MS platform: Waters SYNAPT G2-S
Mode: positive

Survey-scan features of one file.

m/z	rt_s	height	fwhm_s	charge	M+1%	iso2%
829.6704	1397	2.9e2	37	-	-	-
823.7559	1397	2.8e2	41	-	-	-
165.1389	1397	2.6e2	45	-	-	-
805.4159	1400	4.9e2	60	-	-	-
320.2916	1400	3.3e2	25	-	-	-
729.2179	1400	2.6e2	65	-	-	-
788.6052	1400	2.4e2	40	-	-	-
211.1800	1404	4.4e2	65	-	-	-
198.9900	1404	4.3e2	92	-	-	-
376.3540	1404	3.8e2	45	-	-	-
268.9779	1404	3.8e2	85	-	-	-
409.2708	1404	3.7e2	57	-	-	-
307.2021	1404	3.1e2	37	-	-	-
454.2109	1404	3.0e2	72	-	-	-
351.1392	1404	3.0e2	61	-	-	-
732.5387	1404	3.0e2	60	-	-	-
784.1414	1409	5.7e2	68	-	-	-
459.2733	1409	4.4e2	97	-	-	-
702.4128	1409	4.1e2	113	-	-	-
410.1876	1409	3.7e2	61	-	-	-
635.4093	1409	3.1e2	78	-	-	-
227.1997	1409	2.9e2	24	-	-	-
239.1489	1412	6.7e2	40	-	-	-
611.3533	1412	5.2e2	170	-	-	-
284.0245	1412	4.1e2	88	-	-	-
805.2376	1412	3.9e2	102	-	-	-
680.4766	1412	3.8e2	32	-	-	-
753.2257	1412	3.3e2	40	-	-	-
359.2385	1412	3.2e2	37	-	-	-
299.1623	1412	3.1e2	32	-	-	-
685.4384	1412	2.7e2	40	-	-	-
803.2300	1417	9.1e2	28	-	-	-
283.0492	1417	6.0e2	48	-	-	-
605.4017	1417	3.5e2	28	-	-	-
665.4263	1417	3.4e2	41	-	-	-
241.2342	1417	3.3e2	52	-	-	-
849.7722	1417	3.1e2	32	-	-	-
318.2774	1417	3.0e2	32	-	-	-
561.3669	1417	2.8e2	37	-	-	-
335.1688	1420	2.2e2	25	-	-	-
577.3734	1425	4.8e2	45	-	-	-
175.1328	1425	4.6e2	93	-	-	-
184.1806	1425	3.8e2	32	-	-	-
119.0896	1425	3.7e2	78	-	-	-
253.1428	1425	3.5e2	32	-	-	-
526.4299	1425	3.3e2	37	-	-	-
459.4703	1429	9.6e2	28	-	-	-
357.2360	1429	7.1e2	45	-	-	-
399.2460	1429	5.2e2	52	-	-	-
761.3845	1429	3.8e2	52	-	-	-
278.1091	1429	3.5e2	53	-	-	-
170.1646	1429	3.2e2	24	-	-	-
631.1043	1429	3.0e2	53	-	-	-
193.1709	1429	2.9e2	77	-	-	-
237.0798	1429	2.8e2	37	-	-	-
672.5255	1429	2.8e2	20	-	-	-
226.1440	1429	2.7e2	37	-	-	-
722.4891	1432	4.1e2	37	-	-	-
136.9402	1432	3.7e2	81	-	-	-
294.2097	1432	3.6e2	37	-	-	-
264.1952	1432	3.4e2	45	-	-	-
621.4000	1432	3.3e2	32	-	-	-
498.2348	1432	2.7e2	28	-	-	-
787.5957	1437	3.2e2	35	-	-	-
291.9946	1437	2.7e2	45	-	-	-
327.0787	1440	7.1e2	44	-	-	-
533.3390	1440	5.4e2	32	-	-	-
843.6789	1440	3.4e2	32	-	-	-
483.1776	1440	3.4e2	60	-	-	-
796.7268	1440	3.4e2	41	-	-	-
473.3203	1440	3.3e2	33	-	-	-
358.0426	1440	3.2e2	90	-	-	-
210.2031	1440	3.2e2	24	-	-	-
261.1100	1440	2.6e2	65	-	-	-
753.4689	1440	2.6e2	33	-	-	-
429.2938	1445	4.2e2	48	-	-	-
614.4807	1445	3.2e2	48	-	-	-
164.1069	1445	3.0e2	48	-	-	-
372.0643	1445	2.7e2	48	-	-	-
804.2451	1449	1.1e3	85	-	-	-
413.2645	1449	6.0e2	178	-	-	-
723.5146	1449	4.4e2	37	-	-	-
432.2736	1449	3.9e2	28	-	-	-
415.2555	1449	3.1e2	48	-	-	-
517.3479	1454	4.3e2	182	-	-	-
803.6475	1454	3.3e2	57	-	-	-
278.9520	1454	3.3e2	57	-	-	-
227.1995	1454	3.2e2	40	-	-	-
822.7451	1457	5.4e2	20	-	-	-
144.9273	1457	4.2e2	122	-	-	-
102.0917	1457	4.2e2	93	-	-	-
101.0600	1457	4.0e2	122	-	-	-
836.7612	1457	4.0e2	37	-	-	-
665.4589	1457	3.3e2	35	-	-	-
635.4104	1457	2.8e2	28	-	-	-
268.2653	1460	5.3e2	33	-	-	-
283.2626	1460	3.0e2	57	-	-	-
176.1273	1460	2.7e2	45	-	-	-
835.7481	1460	2.5e2	20	-	-	-
537.1556	1465	4.2e2	40	-	-	-
134.0717	1465	2.2e2	37	-	-	-
400.9824	1469	3.9e2	48	-	-	-
149.0822	1474	3.8e2	85	-	-	-
564.3574	1474	2.8e2	48	-	-	-
843.6755	1474	2.4e2	20	-	-	-
